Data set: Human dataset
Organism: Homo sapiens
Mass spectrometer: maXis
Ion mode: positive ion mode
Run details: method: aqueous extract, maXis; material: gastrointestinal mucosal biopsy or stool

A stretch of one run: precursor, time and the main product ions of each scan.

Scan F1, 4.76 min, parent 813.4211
TALL (20-100%): 105.0687 156.0808 213.0924 216.1035 284.1381 344.1646 605.2936
MEDIUM (5-20%): 101.0734 110.0742 181.0652 256.1492 293.1431 327.1369 548.2715

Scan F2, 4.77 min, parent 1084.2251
TALL (20-100%): 101.0729 216.1032 327.1387 344.1648 1084.2251
MEDIUM (5-20%): 156.0813 188.1069 233.1300 284.1344 345.1663 605.2955 627.2877 693.8475 694.3469

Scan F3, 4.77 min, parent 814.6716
TALL (20-100%): 105.0687 156.0808 213.0920 216.1033 284.1385 344.1647 605.2945
MEDIUM (5-20%): 101.0736 181.0651 199.0758 256.1491 324.1284 327.1370 548.2698

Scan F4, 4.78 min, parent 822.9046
TALL (20-100%): 110.0748 129.1052 156.0807 188.1099 199.0768 213.0910 216.1024 226.1593 284.1335 293.1397 344.1624 605.2921
MEDIUM (5-20%): 212.1072 240.1022

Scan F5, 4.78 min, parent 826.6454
TALL (20-100%): 101.0735 105.0676 129.1057 156.0783 183.1511 213.0914 216.1029 226.1632 256.1477 293.1389 344.1635 548.2728 605.2934 606.3002

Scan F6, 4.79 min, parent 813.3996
TALL (20-100%): 105.0658 156.0766 213.0863 216.0977 256.1430 284.1317 344.1555 605.2788
MEDIUM (5-20%): 110.0712 181.0605 199.0707 275.1246 327.1283 548.2566

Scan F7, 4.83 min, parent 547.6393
TALL (20-100%): 129.1021 213.0873 260.1983
MEDIUM (5-20%): 120.0818 136.0761 147.1141 152.0585 185.0885 191.0863 201.1235 215.1019 226.1517 227.1000 227.1558

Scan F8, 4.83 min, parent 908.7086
TALL (20-100%): 129.0648 129.1019 136.0737 155.0790 169.0949 183.1476 215.1370 226.1157 242.1088 274.1357 284.1358 331.1585 459.2102 840.4388

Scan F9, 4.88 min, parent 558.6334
TALL (20-100%): 120.0790 129.1037 133.0844 144.0723 159.1166 177.1133 185.0891 188.1030 201.1250 213.0843 221.1412 283.1800 411.2798 441.1958

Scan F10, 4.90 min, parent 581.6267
TALL (20-100%): 110.0708 125.0715 129.1019 155.0831 156.0762 159.0908 215.1380 216.1400 243.1342 256.1418 284.1377 293.1372 397.2203
MEDIUM (5-20%): 272.1761

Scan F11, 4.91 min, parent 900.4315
TALL (20-100%): 110.0688 129.1014 144.0646 159.0903 172.0611 185.0900 201.1221 241.0782 259.0926 301.1015 430.1424 531.1927 685.2707 731.0600

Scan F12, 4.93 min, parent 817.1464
TALL (20-100%): 105.0660 110.0709 129.1022 156.0761 213.0863 216.0965 256.1435 284.1332 344.1549 605.2762
MEDIUM (5-20%): 199.0708 275.1253 293.1327 548.2562

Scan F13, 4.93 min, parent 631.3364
TALL (20-100%): 110.0719 120.0806 129.1020 130.0515 159.0913 166.0613 183.1123 186.1245 201.1218 213.0849 215.1004 229.1162 237.1330 451.2626

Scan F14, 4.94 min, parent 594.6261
TALL (20-100%): 110.0728 120.0805 121.0845 129.1027 143.1165 159.0906 173.1291 213.0842 226.1508
MEDIUM (5-20%): 215.0992 219.1129 226.1156 382.2084 458.2492

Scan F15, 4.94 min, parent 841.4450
TALL (20-100%): 110.0717 120.0803 129.1014 136.0753 169.0989 173.0903 183.1106 201.1238 216.1056 227.1002 240.1336 350.2154 358.1401 832.8090

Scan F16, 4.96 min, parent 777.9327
TALL (20-100%): 185.0918 316.1854 370.2044
MEDIUM (5-20%): 102.0557 120.0797 129.1025 130.0643 155.0835 157.0972 199.1098 201.1214 213.0853 226.1534 398.2042

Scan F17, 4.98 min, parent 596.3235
TALL (20-100%): 104.0536 120.0805 129.1034 155.0764 173.1258 183.1116 185.0897 201.1220 202.1261 213.0841 226.1543 229.1161 240.1294 276.1511

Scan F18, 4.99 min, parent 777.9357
TALL (20-100%): 110.0683 120.0795 127.0844 129.1021 136.0750 155.0809 199.1092 212.1026 213.0871 227.1039 244.1286 316.1847 342.1239 388.1384

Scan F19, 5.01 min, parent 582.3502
TALL (20-100%): 102.0641 120.0791 133.0846 159.0915 183.0768 201.1235 213.0835 256.1416 266.1152 284.1360 415.2317 424.1972 425.2024 452.1880

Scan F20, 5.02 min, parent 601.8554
TALL (20-100%): 102.0572 110.0709 116.0709 129.1022 133.0857 156.0991 166.0948 197.1265 200.9347 201.1241 213.0835 226.1525 284.1187 492.1883

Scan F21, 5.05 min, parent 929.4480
TALL (20-100%): 129.1016 185.0907 201.1221 229.1194 240.1352 270.1058 284.1365 358.1607 471.2435 605.2760 693.8322 694.3294 750.3638 929.4461

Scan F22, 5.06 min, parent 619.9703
TALL (20-100%): 156.0760 201.1228 229.1175 256.1430 284.1391 358.1592 477.9881 540.0046
MEDIUM (5-20%): 110.0710 159.0908 393.9691 475.9917 558.0153 605.2772

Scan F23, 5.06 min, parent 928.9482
TALL (20-100%): 156.0770 201.1224 229.1177 358.1613 359.1618 605.2755 693.8289 694.3322 928.9493
MEDIUM (5-20%): 159.0906 284.1367 548.2610 694.8248 733.3412

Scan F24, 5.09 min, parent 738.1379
TALL (20-100%): 120.0801 129.1026 132.1030 155.0797 159.0907 186.1228 187.0724 187.1053 203.1376 226.1557 229.1164 237.1333 244.0913 350.2149

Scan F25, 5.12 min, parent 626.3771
TALL (20-100%): 623.0302 624.0298
MEDIUM (5-20%): 102.0657 110.0715 129.1008 133.0855 159.0905 177.1085 200.1400 457.9908 478.9883 512.2833 541.0089 622.0238

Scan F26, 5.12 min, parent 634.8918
TALL (20-100%): 129.1007 133.0843 144.0763 159.1135 166.0870 177.1090 187.1100 201.1238 213.0834 226.1538 278.1583 283.1742 347.1765 367.2254

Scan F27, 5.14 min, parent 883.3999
TALL (20-100%): 129.1029 136.0769 158.0462 169.0981 199.1064 231.0616 273.0753 388.1021 501.1845 502.1895 572.2216 643.2637 644.2618
MEDIUM (5-20%): 120.0808

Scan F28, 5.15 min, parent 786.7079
TALL (20-100%): 120.0812 129.1025 141.0663 169.0957 183.1542 187.0710 197.1266 199.1063 226.1550 227.1079 261.1259 300.1542 341.1188 539.2216

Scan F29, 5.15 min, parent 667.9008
TALL (20-100%): 129.1029 133.0848 144.0770 177.1122 622.0302 623.0372
MEDIUM (5-20%): 102.0540 120.0822 166.0905 188.1048 210.1173 213.0851 215.1360 221.1389

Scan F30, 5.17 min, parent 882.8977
TALL (20-100%): 129.1026 199.1135 231.0606 273.0724 388.0996 389.1032 473.1915 501.1838 502.1845 572.2210 573.2241 582.2440 643.2584 644.2527

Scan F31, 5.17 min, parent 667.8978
TALL (20-100%): 622.0295
MEDIUM (5-20%): 129.1024 133.0867 143.0829 144.0783 166.0909 175.1056 177.1146 201.1214 213.0891 226.1583 283.1750 284.1298 623.0336

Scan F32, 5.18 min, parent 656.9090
TALL (20-100%): 110.0718 120.0818 129.1031 133.0860 141.1007 155.1037 166.0901 177.1124 200.1386 212.1012 213.0875 226.1547 237.1320 420.1971

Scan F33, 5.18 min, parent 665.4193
TALL (20-100%): 129.1021 133.0858 622.0312 623.0302
MEDIUM (5-20%): 110.0714 120.0843 136.0778 144.0773 183.1143 195.0855 201.1229 215.1436 226.1564 540.0081

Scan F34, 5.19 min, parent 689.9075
TALL (20-100%): 120.0802 129.1005 133.0852 144.0751 152.0568 166.0905 173.1301 177.1131 188.1032 201.1210 213.0870 221.1388 226.1548 391.1961

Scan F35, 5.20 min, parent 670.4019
TALL (20-100%): 124.0778 129.1022 133.0841 141.0996 146.0921 159.0903 177.1152 187.1093 199.1257 201.1222 213.0867 226.1533 622.0259 623.0294

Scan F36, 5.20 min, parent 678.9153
TALL (20-100%): 110.0733 120.0794 129.1011 133.0869 136.0736 144.0759 166.0926 168.1022 169.1011 177.1119 185.0928 199.1803 213.0855 622.0298

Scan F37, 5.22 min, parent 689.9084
TALL (20-100%): 110.0700 120.0813 127.0856 129.1021 133.0857 141.1032 144.0767 177.1122 185.0895 201.1223 213.0851 215.1400 216.1323 226.1578

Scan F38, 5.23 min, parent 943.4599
TALL (20-100%): 129.1030 159.0779 171.1111 221.1113 258.1073 279.1173 318.1639 392.1981 461.2194 465.2367 495.2009 608.2866 627.3011 943.4510

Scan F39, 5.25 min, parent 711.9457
TALL (20-100%): 102.0584 110.0755 120.0841 129.1069 133.0907 136.0795 149.0787 185.0986 186.1291 187.1497 215.1449 240.1409 260.1152 261.1187

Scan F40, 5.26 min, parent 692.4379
TALL (20-100%): 110.0742 120.0858 129.1064 133.0907 136.0812 155.1012 168.1141 186.1302 187.1127 199.1140 201.1306 207.1146 213.0960 226.1643

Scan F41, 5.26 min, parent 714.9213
TALL (20-100%): 110.0748 129.1064 136.0802 149.0792 186.1290 187.1494 215.1459 260.1143
MEDIUM (5-20%): 120.0846 201.1287 244.0998 300.1280 373.2010 661.4287

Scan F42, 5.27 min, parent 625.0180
TALL (20-100%): 622.0780 623.0812
MEDIUM (5-20%): 478.0256 540.0479
SHORT (0-5%): 201.1384 331.9796 351.9879 394.0012 414.0099 416.0040 456.0237 476.0304 541.0494 558.0579

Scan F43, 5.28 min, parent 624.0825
TALL (20-100%): 622.0786
MEDIUM (5-20%): 478.0263 540.0472
SHORT (0-5%): 201.1383 289.9646 331.9793 351.9870 394.0008 414.0087 416.0047 456.0218 476.0305 558.0598 624.0820

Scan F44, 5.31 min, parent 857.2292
TALL (20-100%): 129.1111 136.0846 149.0847 187.1571 201.1374 215.1541 260.1238 300.1409 373.2130 790.0314 790.5302
MEDIUM (5-20%): 102.0633 243.1508 726.4830

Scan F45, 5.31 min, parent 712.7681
TALL (20-100%): 120.0890 129.1112 136.0848 260.1234
MEDIUM (5-20%): 102.0620 104.0603 159.1026 186.1365 187.1564 201.1369 215.1534 240.1144 240.1509 258.1266

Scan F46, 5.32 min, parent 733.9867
TALL (20-100%): 120.0893 124.0885 129.1119 133.0950 136.0830 159.1000 166.0995 177.1228 183.1266 195.1287 197.1406 243.1516 260.1228 443.2950

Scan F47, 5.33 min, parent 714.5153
TALL (20-100%): 120.0876 129.1095 136.0827 187.1537 260.1200
MEDIUM (5-20%): 102.0605 104.0590 110.0773 159.1000 186.1337 201.1344 215.1504 240.1467 244.1053

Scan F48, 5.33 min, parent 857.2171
TALL (20-100%): 104.0589 129.1089 136.0829 149.0822 187.1535 201.1347 215.1520 260.1203 300.1354 373.2109 520.2863 725.9654 726.4687 790.0225

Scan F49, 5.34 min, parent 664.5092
TALL (20-100%): 120.0873 129.1089 136.0827 159.0993 173.1371 622.0626
MEDIUM (5-20%): 102.0601 110.0760 186.1348 195.0957 201.1348 233.1768 235.1203 358.1723

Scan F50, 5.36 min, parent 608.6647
TALL (20-100%): 110.0767 129.1084 156.0842 173.1366 232.1203 267.1195 328.1397 380.2049 457.1874 596.2923
MEDIUM (5-20%): 120.0876 239.1214 312.1709 467.2455

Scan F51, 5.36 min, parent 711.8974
TALL (20-100%): 120.0857 129.1079 136.0815 187.1523 260.1176
MEDIUM (5-20%): 104.0571 110.0760 159.0988 186.1315 201.1327 215.1493 216.1069 240.1442 358.1701

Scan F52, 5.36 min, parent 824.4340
TALL (20-100%): 102.0576 110.0747 120.0860 129.1077 136.0810 171.1194 183.1223 201.0976 233.1381 261.1336 300.1677 413.2575 539.2369 734.3757

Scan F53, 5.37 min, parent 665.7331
TALL (20-100%): 110.0759 120.0861 129.1082 130.0699 136.0815 159.0980 173.1354 622.0561
MEDIUM (5-20%): 195.0952 201.1306 214.1263 235.1208 243.1486 257.2076

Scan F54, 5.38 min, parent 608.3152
TALL (20-100%): 110.0717 111.0765 120.0830 129.1035 156.0786 173.1296 213.0913 217.1384 239.1165 267.1076 328.1269 362.1831 467.2309 596.2802

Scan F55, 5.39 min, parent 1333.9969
TALL (20-100%): 120.0830 166.0883 205.0664 227.1082 233.0628 277.1227 295.1328 324.1592 453.2034 582.2446 685.2576 814.2993 979.3862 980.3876

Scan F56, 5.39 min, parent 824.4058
TALL (20-100%): 103.0553 110.0722 120.0822 129.1025 136.0777 147.0755 157.0970 159.0963 171.1134 183.1498 201.1260 215.1436 261.1583 300.1576

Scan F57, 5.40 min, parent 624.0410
TALL (20-100%): 622.0384
MEDIUM (5-20%): 477.9947 540.0139
SHORT (0-5%): 289.9459 331.9566 351.9642 393.9751 413.9822 415.9767 455.9926 475.9998 541.0151 558.0241 624.0414

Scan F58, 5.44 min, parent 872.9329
TALL (20-100%): 110.0712 129.1021 136.0755 159.0912 169.1323 312.1556
MEDIUM (5-20%): 130.0647 137.0783 155.0811 185.1639 186.1219 201.1235 245.0771 251.1035

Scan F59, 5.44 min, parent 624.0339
TALL (20-100%): 622.0295
MEDIUM (5-20%): 540.0055
SHORT (0-5%): 351.9592 393.9710 413.9754 415.9730 455.9871 475.9947 477.9885 541.0081 558.0156 624.0319

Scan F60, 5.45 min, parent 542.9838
TALL (20-100%): 102.0671 124.0792 133.0865 144.0745 155.0973 166.0858 177.1136 221.1426 481.2993
MEDIUM (5-20%): 146.0935 152.0553 178.1179 349.1841 415.1894

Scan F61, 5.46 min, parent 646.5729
TALL (20-100%): 102.0556 110.0711 120.0805 129.1026 130.0865 136.0757 147.1128 209.1014 248.1595 266.1243 337.1968 349.2080 446.2607 622.2907

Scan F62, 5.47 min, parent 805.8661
TALL (20-100%): 110.0707 129.1020 136.0755 159.0908
MEDIUM (5-20%): 130.0649 132.0797 137.0784 169.1328 186.1227 201.1230 217.0810 226.1544 251.1013 312.1550

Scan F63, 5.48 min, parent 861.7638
TALL (20-100%): 110.0712 120.0796 129.1022 136.0752 166.0867 199.1081 209.1036 216.0973 248.1601 337.1963 408.2347 436.2291 446.2597 861.7666

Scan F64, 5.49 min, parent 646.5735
TALL (20-100%): 110.0713 120.0813 129.1027 136.0763 147.1120 209.1024 248.1587 266.1237 337.1973 349.2087 365.1920 436.2280 446.2576 622.2945

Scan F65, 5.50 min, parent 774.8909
TALL (20-100%): 110.0712 120.0808 129.1027 130.0645 136.0756 159.0911 186.1246
MEDIUM (5-20%): 132.0817 169.0974 185.1649 199.1047 201.1240 251.1025 312.1552

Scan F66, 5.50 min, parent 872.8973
TALL (20-100%): 110.0712 129.1016 130.0648 136.0755 159.0910 169.1343
MEDIUM (5-20%): 120.0806 137.0782 155.0804 157.0599 226.1551 265.1162 312.1579 415.1839

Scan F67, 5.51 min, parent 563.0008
TALL (20-100%): 102.0658 124.0807 133.0860 136.0620 144.0760 146.0941 155.0935 177.1094 441.1920
MEDIUM (5-20%): 152.0549 166.0847 170.1353 213.0894 232.1270

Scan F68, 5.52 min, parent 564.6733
TALL (20-100%): 124.0820 133.0852 134.0893 146.0901 177.1104
MEDIUM (5-20%): 102.0674 103.0578 118.0776 147.0211 173.1282 207.1501 223.7430 261.1219 331.1692

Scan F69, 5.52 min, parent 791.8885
TALL (20-100%): 110.0702 120.0798 129.1018 136.0747 159.0900 169.0975 181.0580 185.0899 201.1236 213.0880 226.1172 229.1172 230.1157 358.1588

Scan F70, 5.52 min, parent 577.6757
TALL (20-100%): 124.0804 133.0832 144.0763 166.0896 177.1109 221.1351
MEDIUM (5-20%): 102.0670 110.0699 129.1024 155.0986 165.0811 175.1025 201.1235 254.1462

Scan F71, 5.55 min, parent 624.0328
TALL (20-100%): 622.0291
MEDIUM (5-20%): 477.9870 540.0051
SHORT (0-5%): 331.9530 351.9591 393.9695 413.9760 415.9705 455.9871 457.9829 475.9919 541.0079 558.0153 624.0333

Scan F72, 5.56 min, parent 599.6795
TALL (20-100%): 102.0680 133.0861 143.1186 144.0767 146.0927 155.1006 166.0853 177.1121 182.0583 187.1093 188.1057 221.1363 227.1065 584.9772

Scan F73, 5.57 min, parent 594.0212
TALL (20-100%): 102.0672 124.0825 127.0894 129.1016 133.0854 144.0741 177.1116 188.1038 235.1166 463.2494
MEDIUM (5-20%): 110.0698 136.0724 227.1154 321.0073

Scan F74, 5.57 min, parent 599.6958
TALL (20-100%): 102.0685 124.0801 129.1006 131.0703 133.0863 144.0756 146.0938 160.0502 177.1114 209.1029 215.1257 393.1947 437.2361 483.2924

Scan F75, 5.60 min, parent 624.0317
TALL (20-100%): 622.0288
MEDIUM (5-20%): 477.9880 540.0046
SHORT (0-5%): 289.9423 331.9524 351.9593 393.9704 413.9755 415.9700 455.9870 475.9925 541.0078 558.0146 624.0338

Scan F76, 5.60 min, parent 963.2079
TALL (20-100%): 110.0705 120.0804 129.1033 130.0645 132.0785 136.0752 159.0910 201.1187 211.1430 212.0985 226.1166 235.1100 433.1582 565.2838

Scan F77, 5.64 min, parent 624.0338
TALL (20-100%): 622.0290
MEDIUM (5-20%): 540.0043
SHORT (0-5%): 290.9262 331.9527 351.9593 393.9690 413.9751 415.9702 455.9853 475.9908 477.9872 541.0074 558.0143 624.0323

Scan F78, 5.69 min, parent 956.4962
TALL (20-100%): 101.0716 110.0695 120.0804 129.1010 130.0641 136.0755 159.0909 171.1124 183.1503 213.0851 228.1333 230.1100
MEDIUM (5-20%): 137.0839 169.0966

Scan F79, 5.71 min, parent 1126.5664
TALL (20-100%): 117.0775 136.0774 201.0864 211.1429 217.0803 243.1330 342.2368 1064.5282
MEDIUM (5-20%): 110.0685 186.0857 300.1614 343.2357 494.2352 543.3043

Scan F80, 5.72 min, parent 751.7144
TALL (20-100%): 110.0710 120.0808 129.0669 129.1019 130.0879 136.0752 159.0930 185.0912 186.1235 187.1061 201.1271 218.0581 228.1321 342.2372

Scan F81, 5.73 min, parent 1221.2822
TALL (20-100%): 136.0775 245.1130 246.1158
MEDIUM (5-20%): 129.1013 138.0562 173.1258 230.1127 231.0943 240.1388 272.1645 300.1560 340.1660 467.2520 1045.5699

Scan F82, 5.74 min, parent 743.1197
TALL (20-100%): 110.0715 120.0818 129.1021 136.0761 159.0929 186.1211 199.1059 211.1457 213.1059 226.1555 227.1021 243.1361 256.1269 568.2759

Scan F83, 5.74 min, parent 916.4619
TALL (20-100%): 110.0712 120.0785 129.1028 136.0752 159.0908 169.1301 173.1263 183.1468 201.1222 211.1430 213.0898 245.1129 297.1919 437.2202

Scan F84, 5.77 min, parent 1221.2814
TALL (20-100%): 104.0517 110.0733 120.0799 138.0534 201.1217 204.0855 240.1343 245.1119 705.3442
MEDIUM (5-20%): 136.0784 205.1409 244.0884 401.1775 1136.9792

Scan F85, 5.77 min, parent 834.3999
TALL (20-100%): 110.0716 120.0797 129.1032 136.0747 159.0902 173.1281 199.1080 200.1415 213.0848 219.1102 226.1172 231.0957 258.1098 313.1039

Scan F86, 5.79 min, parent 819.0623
TALL (20-100%): 102.0572 110.0705 120.0814 129.1020 136.0759 155.0824 159.0928 199.1078 215.1400 226.1184 240.1337 315.1577 318.1646 365.1858

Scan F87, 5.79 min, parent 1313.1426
TALL (20-100%): 147.0752 204.0869 227.0975 243.1333 260.1577 389.1976 502.2829 583.9874 618.3197 658.3710 853.4874
MEDIUM (5-20%): 212.0974 240.1303 1017.5557

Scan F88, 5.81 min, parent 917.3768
TALL (20-100%): 120.0805 129.1021 130.0648 136.0751 159.0916 160.0938 165.1035 185.0926 200.1400 216.1137 235.1069 244.1061 247.0749 263.1056

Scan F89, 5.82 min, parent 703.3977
TALL (20-100%): 120.0800 129.1024 136.0761 143.0800 173.1278 186.1219 201.1206 233.1600 272.1585
MEDIUM (5-20%): 173.0899 226.1504 245.1888 343.1992 345.1878

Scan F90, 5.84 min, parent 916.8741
TALL (20-100%): 110.0709 120.0807 129.1008 130.0642 136.0751 159.0903 165.1022 235.1073 241.0787 244.1084 259.0900 272.1786 315.1299 429.2233

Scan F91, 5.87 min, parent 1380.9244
TALL (20-100%): 147.0760 173.1261 204.0846 260.1589 261.1608 272.1597 342.1286 366.1397 389.2029 658.3884 1051.4860 1051.9993 1153.6134 1154.1456
